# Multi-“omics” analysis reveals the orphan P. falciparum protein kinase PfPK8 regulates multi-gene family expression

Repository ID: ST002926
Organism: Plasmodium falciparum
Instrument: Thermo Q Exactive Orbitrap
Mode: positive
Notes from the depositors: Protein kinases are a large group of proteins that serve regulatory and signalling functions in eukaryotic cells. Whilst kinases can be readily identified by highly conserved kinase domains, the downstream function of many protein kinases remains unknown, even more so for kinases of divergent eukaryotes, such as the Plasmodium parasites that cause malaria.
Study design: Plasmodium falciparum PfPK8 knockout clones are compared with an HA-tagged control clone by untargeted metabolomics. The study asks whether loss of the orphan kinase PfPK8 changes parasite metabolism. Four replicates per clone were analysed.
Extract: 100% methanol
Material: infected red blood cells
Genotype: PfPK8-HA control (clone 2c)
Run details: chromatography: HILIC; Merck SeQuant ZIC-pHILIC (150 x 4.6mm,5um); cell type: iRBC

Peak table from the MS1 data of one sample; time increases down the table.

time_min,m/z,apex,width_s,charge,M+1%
19.63,327.683,1.5e5,12,-,-
19.66,104.098,4.6e5,18,-,-
19.68,104.119,2.2e5,13,-,-
19.68,340.328,1.3e5,25,-,-
19.71,104.114,5.9e5,8,-,-
19.74,104.116,2.7e5,19,-,-
19.78,104.100,5.3e5,19,-,-
19.78,340.215,4.9e5,14,1,9
19.79,340.224,2.3e5,8,-,-
19.86,349.766,1.2e5,19,-,-
19.89,340.204,2.1e5,11,-,-
19.91,120.966,1.2e5,8,-,-
19.94,307.213,1.3e5,76,-,-
20.02,122.071,7.4e5,36,1,7
20.02,340.316,2.5e5,11,-,-
20.02,144.048,2.2e5,35,-,-
20.06,120.966,1.2e5,4,-,-
20.09,340.215,4.2e5,4,-,-
20.09,265.082,1.3e5,8,-,-
20.15,340.304,4.8e5,4,2,43
20.15,299.711,3.5e5,139,-,-
20.15,340.225,3.0e5,10,-,-
20.15,453.411,1.4e5,4,-,-
20.17,203.007,1.3e5,165,-,-
20.17,412.304,1.2e5,27,-,-
20.22,340.315,2.2e5,3,-,-
20.26,340.204,1.4e5,8,-,-
20.32,340.216,4.7e5,6,2,40
20.32,453.276,1.8e5,13,-,-
20.34,340.315,2.6e5,11,-,-
20.37,351.250,1.5e5,59,-,-
20.46,340.328,1.2e5,58,-,-
20.50,340.225,2.6e5,7,-,-
20.50,134.118,1.3e5,23,-,-
20.52,340.303,5.2e5,6,2,42
20.52,340.204,2.5e5,14,2,40
20.52,453.410,1.5e5,5,-,-
20.71,217.068,3.6e5,225,-,-
20.72,340.304,3.5e5,13,-,-
20.72,100.112,1.8e5,10,-,-
